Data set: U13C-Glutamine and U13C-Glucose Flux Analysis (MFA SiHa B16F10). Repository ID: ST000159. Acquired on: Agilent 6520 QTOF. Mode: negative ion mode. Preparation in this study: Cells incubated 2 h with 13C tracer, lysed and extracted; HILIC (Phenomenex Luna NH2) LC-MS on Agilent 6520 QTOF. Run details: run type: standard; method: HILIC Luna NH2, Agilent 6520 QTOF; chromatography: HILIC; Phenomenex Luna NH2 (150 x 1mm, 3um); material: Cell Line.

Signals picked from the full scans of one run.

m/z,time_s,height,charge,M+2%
330.993,1704,9.1e2,-,-
466.124,1704,7.5e2,-,-
662.220,1704,7.1e2,-,-
552.817,1705,1.5e3,-,-
350.112,1705,7.2e2,-,-
440.873,1706,1.3e3,-,-
578.816,1706,8.6e2,1,-
612.788,1706,7.8e2,-,-
347.212,1706,7.6e2,-,-
186.973,1707,1.4e3,-,-
312.984,1707,1.3e3,-,-
475.298,1707,1.1e3,-,-
440.118,1707,1.1e3,-,-
253.019,1708,1.4e3,-,-
514.942,1708,1.1e3,-,-
318.885,1708,1.0e3,-,-
457.285,1708,8.7e2,-,-
279.162,1709,1.0e3,-,-
265.294,1709,1.0e3,-,-
448.258,1709,9.8e2,-,-
418.244,1709,7.9e2,-,-
259.923,1709,7.2e2,-,-
407.266,1710,1.3e3,-,-
354.854,1710,1.2e3,-,-
334.144,1710,1.1e3,-,-
489.284,1710,9.4e2,-,-
737.179,1710,7.2e2,-,-
272.886,1711,9.7e2,-,-
404.231,1711,9.3e2,-,-
435.280,1711,8.4e2,-,-
176.928,1711,7.2e2,-,-
410.246,1712,1.5e3,-,-
719.178,1712,8.4e2,-,-
168.963,1712,7.7e2,-,-
254.905,1712,7.1e2,-,-
253.022,1713,1.4e3,-,-
330.988,1714,1.0e3,-,-
413.823,1714,8.7e2,-,-
272.103,1714,7.4e2,-,-
261.127,1715,1.1e3,-,-
